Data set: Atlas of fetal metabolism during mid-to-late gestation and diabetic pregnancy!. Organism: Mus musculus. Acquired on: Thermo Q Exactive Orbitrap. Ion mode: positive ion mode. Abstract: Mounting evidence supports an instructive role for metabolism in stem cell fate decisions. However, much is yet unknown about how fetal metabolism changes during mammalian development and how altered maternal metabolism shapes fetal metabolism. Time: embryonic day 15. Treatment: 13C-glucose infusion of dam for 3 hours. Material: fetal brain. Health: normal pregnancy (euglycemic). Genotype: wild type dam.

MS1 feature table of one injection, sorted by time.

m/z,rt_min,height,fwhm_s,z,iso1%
118.1202,5.55,2.2e5,25,-,-
130.0799,5.55,1.4e5,19,-,-
373.1700,5.55,1.0e5,19,-,-
130.0784,5.55,6.5e4,16,-,-
351.1743,5.55,6.5e4,26,-,-
436.1903,5.55,6.3e4,19,-,-
266.0734,5.55,4.7e4,29,-,-
164.0733,5.55,4.5e4,25,-,-
334.1745,5.55,4.1e4,16,-,-
212.0530,5.55,2.9e4,22,-,-
155.0098,5.55,2.5e4,19,-,-
277.0837,5.55,2.1e4,19,-,-
353.1900,5.55,2.0e4,34,-,-
357.2000,5.55,1.9e4,16,-,-
284.0879,5.55,1.4e4,13,-,-
319.1120,5.60,1.7e5,22,1,13
194.1015,5.60,1.4e5,29,-,-
244.1102,5.60,1.3e5,22,1,14
300.1903,5.60,1.1e5,19,-,-
131.0829,5.60,1.0e5,19,-,-
448.1906,5.60,9.9e4,19,-,-
200.1208,5.60,3.9e4,25,-,-
288.2015,5.60,3.8e4,25,-,-
364.1694,5.60,3.3e4,13,-,-
233.1481,5.60,2.9e4,19,-,-
384.1776,5.60,2.3e4,22,-,-
400.1126,5.60,2.0e4,19,-,-
104.0597,5.60,1.9e4,16,-,-
196.0628,5.60,1.6e4,16,-,-
734.5584,5.60,1.6e4,25,-,-
260.1956,5.60,1.4e4,13,-,-
452.3187,5.60,1.3e4,22,-,-
130.0808,5.65,2.0e5,22,-,-
130.0468,5.65,1.8e5,19,-,-
130.0819,5.65,1.6e5,28,-,-
152.0561,5.65,1.2e5,28,-,-
368.2162,5.65,1.1e5,22,1,17
70.0652,5.65,8.7e4,19,-,-
130.0924,5.65,6.5e4,16,-,-
259.1639,5.65,6.0e4,19,-,-
281.1343,5.65,4.5e4,28,-,-
245.0756,5.65,4.5e4,26,-,-
786.1602,5.65,4.4e4,25,-,-
216.1221,5.65,4.3e4,38,-,-
170.1161,5.65,4.3e4,25,-,-
171.0889,5.65,4.1e4,19,-,-
215.1381,5.65,4.0e4,53,-,-
478.1441,5.65,4.0e4,25,-,-
212.1076,5.65,3.9e4,41,-,-
235.0916,5.65,3.2e4,16,-,-
352.1693,5.65,2.9e4,13,-,-
283.0313,5.65,2.7e4,16,-,-
162.0495,5.65,2.6e4,16,-,-
323.1619,5.65,1.9e4,16,-,-
244.1279,5.71,6.5e4,25,-,-
257.0731,5.71,5.9e4,29,-,-
130.0764,5.71,4.4e4,19,-,-
244.0787,5.71,4.4e4,44,-,-
130.0939,5.71,3.9e4,19,-,-
174.0495,5.71,3.3e4,16,-,-
171.0987,5.71,1.5e4,19,-,-
166.0716,5.76,1.7e5,29,-,-
152.0675,5.76,8.1e4,22,-,-
262.1382,5.76,6.1e4,19,-,-
381.1783,5.76,4.9e4,29,-,-
434.1747,5.76,4.0e4,16,-,-
267.1185,5.76,3.4e4,13,-,-
192.1223,5.76,3.3e4,19,-,-
196.0960,5.76,3.1e4,32,-,-
240.1081,5.76,3.0e4,13,-,-
170.0683,5.76,3.0e4,19,-,-
359.1540,5.76,2.8e4,16,-,-
316.1139,5.81,5.3e4,31,-,-
203.1018,5.81,5.1e4,53,-,-
445.1625,5.81,5.1e4,28,-,-
212.1159,5.81,3.9e4,79,-,-
174.0382,5.81,2.4e4,16,-,-
273.0469,5.81,2.4e4,19,-,-
160.0961,5.86,1.7e5,28,-,-
117.0394,5.86,1.6e5,25,-,-
211.1045,5.86,5.2e4,22,-,-
227.1380,5.86,3.0e4,16,-,-
117.0594,5.91,2.0e5,28,-,-
117.0868,5.91,2.0e5,25,-,-
309.1460,5.91,1.2e5,31,-,-
231.1695,5.91,1.1e5,19,-,-
253.1146,5.91,8.5e4,22,-,-
160.0339,5.91,8.5e4,31,-,-
90.0552,5.91,7.2e4,31,-,-
155.0421,5.91,5.1e4,19,-,-
217.1174,5.91,4.8e4,22,-,-
245.1234,5.91,4.8e4,9,-,-
232.1302,5.91,4.7e4,16,-,-
409.1234,5.91,3.8e4,13,-,-
231.0946,5.91,3.2e4,16,-,-
272.0785,5.97,2.0e5,25,-,-
234.1428,5.97,1.8e5,22,-,-
354.2005,5.97,1.8e5,31,1,20
198.0881,5.97,1.5e5,22,-,-
286.1745,5.97,1.2e5,38,-,-
387.1411,5.97,1.1e5,19,-,-
147.0434,5.97,1.1e5,22,-,-
72.0723,5.97,1.1e5,31,-,-
157.0966,5.97,1.0e5,44,-,-
193.0939,5.97,9.7e4,88,-,-
235.1462,5.97,9.4e4,19,-,-
219.1328,5.97,9.4e4,38,-,-
182.0759,5.97,9.1e4,25,-,-
226.0440,5.97,8.6e4,28,-,-
154.0259,5.97,7.9e4,25,-,-
498.2785,5.97,7.0e4,38,-,-
140.0587,5.97,5.6e4,22,-,-
225.0860,5.97,5.4e4,28,-,-
279.0996,5.97,4.7e4,22,-,-
168.0682,5.97,4.5e4,234,-,-
372.0816,5.97,3.9e4,13,-,-
209.0678,5.97,3.8e4,47,-,-
337.1589,5.97,3.6e4,22,-,-
158.0918,6.02,2.2e5,28,-,-
229.1537,6.02,1.7e5,22,-,-
71.0689,6.02,1.6e5,28,-,-
350.0998,6.02,1.5e5,19,1,19
117.1068,6.02,1.2e5,19,-,-
371.1112,6.02,8.8e4,25,-,-
254.1223,6.02,8.8e4,22,-,-
297.1430,6.02,8.8e4,22,-,-
204.0623,6.02,7.4e4,22,-,-
123.0438,6.02,7.1e4,22,-,-
136.0210,6.02,6.5e4,304,-,-
152.0701,6.02,5.2e4,19,-,-
352.1064,6.02,5.0e4,22,-,-
212.1739,6.02,5.0e4,25,-,-
294.0603,6.02,3.4e4,19,-,-
188.0344,6.07,1.5e5,19,-,-
116.0468,6.07,7.8e4,28,-,-
393.1671,6.07,4.7e4,37,-,-
182.0533,6.07,4.0e4,22,-,-
160.1245,6.12,2.2e5,28,-,-
329.1526,6.12,1.0e5,31,-,-
369.2113,6.12,6.7e4,22,-,-
284.0974,6.12,4.3e4,16,-,-
91.2858,6.12,3.7e4,40,-,-
160.1190,6.18,1.5e5,9,-,-
117.0763,6.18,1.4e5,12,-,-
160.1603,6.18,1.0e5,19,-,-
247.1278,6.18,7.6e4,22,-,-
330.1671,6.18,6.4e4,41,-,-
364.1151,6.18,4.2e4,22,-,-
154.0437,6.18,4.0e4,148,-,-
146.9798,6.18,3.6e4,34,-,-
90.0916,6.18,3.3e4,119,-,-
162.0819,6.23,1.8e5,19,-,-
213.0626,6.23,1.5e5,19,-,-
160.1466,6.23,1.1e5,22,-,-
123.0843,6.23,8.5e4,22,-,-
420.3169,6.23,5.0e4,78,-,-
175.0573,6.23,4.2e4,19,-,-
146.1646,6.23,3.4e4,47,-,-
161.1298,6.28,1.7e5,25,-,-
139.0173,6.28,5.9e4,110,-,-
432.2350,6.28,3.4e4,69,-,-
160.1858,6.33,2.2e5,28,-,-
162.0843,6.33,1.7e5,28,-,-
212.1264,6.33,1.2e5,47,-,-
144.1013,6.33,7.1e4,28,-,-
176.1041,6.33,7.0e4,22,-,-
257.1482,6.33,4.7e4,57,-,-
136.0612,6.33,4.5e4,35,-,-
407.1087,6.33,4.5e4,22,-,-
172.0958,6.33,3.5e4,57,-,-
230.1137,6.33,2.8e4,47,-,-
596.2139,6.38,1.8e5,22,1,23
269.0383,6.38,1.7e5,22,-,-
160.1419,6.38,8.8e4,16,-,-
262.1274,6.38,8.3e4,19,-,-
123.0401,6.38,6.2e4,98,-,-
150.0754,6.38,6.1e4,31,-,-
230.0414,6.38,5.7e4,16,-,-
291.0200,6.38,5.1e4,16,-,-
386.1932,6.38,4.8e4,22,-,-
362.1194,6.38,4.4e4,15,-,-
270.1184,6.38,4.2e4,25,-,-
178.1066,6.38,3.4e4,22,-,-
104.0426,6.38,3.3e4,25,-,-
480.1255,6.38,2.6e4,13,-,-
152.0467,6.44,1.0e5,309,-,-
183.0426,6.44,1.0e5,22,-,-
256.1643,6.44,8.9e4,63,-,-
162.0762,6.44,7.8e4,25,-,-
236.1489,6.44,4.5e4,16,-,-
254.0682,6.44,4.2e4,29,-,-
279.1173,6.44,4.1e4,19,-,-
275.1336,6.44,4.0e4,16,-,-
164.0660,6.44,3.8e4,57,-,-
423.1808,6.44,3.2e4,50,-,-
172.1517,6.44,3.1e4,38,-,-
341.1724,6.44,2.9e4,16,-,-
170.0670,6.44,2.1e4,19,-,-
259.0913,6.49,2.2e5,19,-,-
252.1430,6.49,6.7e4,60,-,-
342.2006,6.49,5.8e4,19,-,-
240.1412,6.49,5.4e4,54,-,-
168.0759,6.49,4.9e4,22,-,-
204.0770,6.49,4.3e4,26,-,-
220.0807,6.49,3.9e4,29,-,-
123.0549,6.49,3.6e4,41,-,-
206.0618,6.49,3.6e4,16,-,-
445.1625,6.49,2.9e4,13,-,-
292.0340,6.49,2.7e4,13,-,-
207.1582,6.49,2.7e4,35,-,-
334.1382,6.49,2.5e4,13,-,-
206.0661,6.49,1.9e4,32,-,-
203.0518,6.54,1.8e5,22,1,25
192.0495,6.54,1.6e5,26,-,-
344.0875,6.54,1.5e5,26,-,-
180.0859,6.54,1.4e5,41,-,-
225.0707,6.54,1.2e5,25,-,-
202.0705,6.54,1.1e5,35,-,-
203.0736,6.54,5.7e4,29,-,-
330.1280,6.54,5.3e4,16,-,-
198.0965,6.54,5.1e4,22,-,-
190.0814,6.54,5.0e4,19,-,-
156.1015,6.54,4.6e4,22,-,-
313.1741,6.54,4.1e4,47,-,-
210.0601,6.54,3.9e4,25,-,-
228.1066,6.54,3.8e4,41,-,-
170.1167,6.54,3.6e4,35,-,-
218.1014,6.54,3.6e4,19,-,-
208.0445,6.54,3.0e4,19,-,-
413.0951,6.54,2.7e4,16,-,-
220.0630,6.54,2.5e4,19,-,-
192.0648,6.54,2.1e4,16,-,-
440.2037,6.60,1.0e5,66,1,23
248.1117,6.60,7.5e4,19,-,-
171.0889,6.60,3.8e4,38,-,-
351.1567,6.60,2.9e4,13,-,-
100.0757,6.60,2.6e4,35,-,-
188.1275,6.60,2.4e4,38,-,-
191.1098,6.60,2.2e4,13,-,-
244.1169,6.60,2.2e4,32,-,-
159.0759,6.60,2.2e4,26,-,-
272.1329,6.60,1.9e4,19,-,-
182.0927,6.60,1.6e4,26,-,-
188.0910,6.60,1.5e4,13,-,-
212.0590,6.65,2.0e5,35,-,-
255.1166,6.65,1.6e5,22,1,26
253.1099,6.65,1.5e5,22,-,-
254.1133,6.65,9.6e4,22,-,-
350.0998,6.65,6.1e4,19,-,-
277.0880,6.65,4.3e4,26,-,-
200.1122,6.65,3.9e4,16,-,-
372.0819,6.65,3.7e4,16,-,-
207.1072,6.65,3.5e4,32,-,-
209.0679,6.65,3.4e4,29,-,-
345.1671,6.65,3.3e4,19,-,-
332.0731,6.65,3.3e4,29,-,-
360.1382,6.65,2.7e4,23,-,-
190.1180,6.65,2.2e4,19,-,-
274.0887,6.70,2.0e5,19,1,30
204.0971,6.70,1.7e5,26,1,21
304.0987,6.70,1.4e5,22,1,30
164.0287,6.70,1.4e5,19,-,-
288.1370,6.70,1.3e5,22,-,-
211.0875,6.70,1.1e5,22,-,-
283.1203,6.70,1.0e5,26,-,-
280.1087,6.70,8.1e4,19,-,-
277.0986,6.70,6.5e4,19,-,-
292.1013,6.70,6.2e4,22,-,-
261.1370,6.70,5.1e4,16,-,-
212.0736,6.70,5.0e4,85,-,-
217.1060,6.70,4.6e4,41,-,-
310.1193,6.70,4.3e4,19,-,-
195.0872,6.70,4.3e4,294,-,-
284.1237,6.70,4.3e4,22,-,-
422.1038,6.70,4.3e4,26,-,-
221.0412,6.70,4.0e4,16,-,-
285.1272,6.70,3.7e4,26,-,-
208.0774,6.70,3.7e4,19,-,-
374.1636,6.70,3.3e4,13,-,-
382.1984,6.70,3.1e4,41,-,-
278.1019,6.70,2.7e4,16,-,-
229.1289,6.70,2.6e4,25,-,-
135.0662,6.70,2.4e4,29,-,-
219.0257,6.70,1.7e4,22,-,-
212.1047,6.76,1.8e5,44,-,-
176.1274,6.76,1.4e5,25,-,-
503.2058,6.76,1.2e5,19,1,16
384.1480,6.76,1.1e5,25,-,-
314.0830,6.76,9.1e4,22,-,-
212.1077,6.76,7.2e4,32,-,-
219.0966,6.76,6.6e4,25,-,-
380.1494,6.76,6.5e4,13,-,-
213.0839,6.76,6.0e4,13,-,-
260.1705,6.76,5.3e4,28,-,-
244.0474,6.76,5.2e4,22,-,-
396.1270,6.76,4.8e4,13,-,-
411.1591,6.76,4.6e4,16,-,-
363.1048,6.76,4.1e4,13,-,-
266.0291,6.76,3.8e4,13,-,-
155.0421,6.76,3.4e4,19,-,-
142.0857,6.76,3.1e4,38,-,-
401.1745,6.76,3.1e4,25,-,-
189.1056,6.76,2.9e4,25,-,-
230.0262,6.76,2.6e4,26,-,-
429.1567,6.76,2.4e4,19,-,-
128.0703,6.76,2.3e4,19,-,-
380.1102,6.76,2.1e4,22,-,-
320.0726,6.76,1.8e4,13,-,-
151.1111,6.76,1.4e4,19,-,-
120.0596,6.81,2.2e5,19,-,-
120.0828,6.81,2.0e5,13,-,-
205.1175,6.81,1.9e5,22,-,-
332.0934,6.81,1.7e5,16,-,-
358.1953,6.81,1.7e5,19,1,15
189.0861,6.81,1.7e5,25,1,14
213.0934,6.81,1.3e5,41,-,-
233.0620,6.81,1.3e5,16,-,-
312.1150,6.81,1.2e5,16,-,-
198.0421,6.81,1.1e5,22,-,-
174.0754,6.81,9.7e4,19,-,-
429.1693,6.81,9.0e4,16,1,20
302.1332,6.81,7.6e4,19,-,-
239.1225,6.81,6.8e4,16,-,-
302.1429,6.81,5.9e4,16,-,-
236.0721,6.81,5.9e4,29,-,-
346.1226,6.81,5.6e4,22,-,-
441.1530,6.81,4.8e4,19,-,-
176.0910,6.81,4.7e4,75,-,-
232.0419,6.81,4.7e4,26,-,-
245.1120,6.81,4.5e4,29,-,-
187.1069,6.81,4.4e4,22,-,-
234.0656,6.81,4.1e4,16,-,-
208.0629,6.81,4.1e4,25,-,-
487.2774,6.81,3.8e4,16,-,-
234.0963,6.81,3.5e4,22,-,-
373.2062,6.81,3.5e4,16,-,-
311.1068,6.81,2.9e4,32,-,-
439.2083,6.81,2.6e4,13,-,-
327.1016,6.81,2.4e4,19,-,-
210.0963,6.81,2.3e4,29,-,-
97.9914,6.81,2.0e4,38,-,-
360.1480,6.86,2.1e5,16,-,-
212.0835,6.86,2.0e5,35,-,-
212.1772,6.86,1.6e5,28,-,-
120.0470,6.86,1.6e5,19,-,-
120.0719,6.86,1.6e5,16,-,-
120.0583,6.86,1.1e5,22,-,-
401.2123,6.86,1.1e5,22,-,-
148.0598,6.86,9.1e4,25,-,-
279.0461,6.86,9.1e4,13,-,-
84.0447,6.86,7.9e4,22,-,-
271.1388,6.86,6.8e4,16,-,-
181.0324,6.86,6.5e4,13,-,-
231.0964,6.86,6.2e4,19,-,-
308.0895,6.86,5.5e4,35,-,-
212.0515,6.86,4.1e4,38,-,-
212.0775,6.86,4.1e4,29,-,-
250.0844,6.86,3.8e4,16,-,-
228.1220,6.86,3.4e4,44,-,-
294.1167,6.86,3.3e4,19,-,-
177.0685,6.86,3.2e4,12,-,-
502.2735,6.86,3.2e4,16,-,-
181.0894,6.86,3.0e4,29,-,-
193.1327,6.86,2.6e4,29,-,-
246.1326,6.86,2.6e4,32,-,-
138.5990,6.86,2.2e4,12,-,-
190.0491,6.86,2.1e4,22,-,-
212.0625,6.91,2.0e5,19,-,-
269.1320,6.91,1.7e5,19,-,-
124.0866,6.91,1.4e5,34,-,-
270.1355,6.91,6.3e4,12,-,-
186.1059,6.91,3.1e4,32,-,-
745.1347,6.96,2.0e5,12,-,-
219.1330,6.96,1.7e5,21,-,-
773.0738,6.96,1.7e5,10,-,-
523.0454,6.96,1.3e5,13,-,-
212.1026,6.96,1.3e5,29,-,-
233.1121,6.96,8.3e4,22,-,-
383.0846,6.96,6.9e4,19,-,-
240.1067,6.96,3.8e4,22,-,-
248.1689,6.96,3.6e4,38,-,-
149.1167,6.96,2.8e4,38,-,-
120.0890,6.96,2.6e4,22,-,-
224.1846,6.96,2.5e4,32,-,-
195.1219,6.96,2.5e4,35,-,-
247.1389,7.02,2.2e5,15,-,-
174.0866,7.02,2.2e5,18,-,-
309.1276,7.02,1.5e5,27,-,-
280.0904,7.02,1.2e5,15,-,-
223.0802,7.02,1.1e5,15,-,-
385.1521,7.02,1.1e5,12,-,-
98.9828,7.02,8.7e4,12,-,-
188.1022,7.02,8.4e4,22,-,-
328.1124,7.02,6.8e4,13,-,-
284.0784,7.02,6.3e4,15,-,-
163.9771,7.02,3.3e4,16,-,-
188.1750,7.02,2.9e4,44,-,-
126.0279,7.07,2.1e5,12,-,-
258.1353,7.07,1.7e5,12,-,-
110.0070,7.07,1.2e5,21,-,-
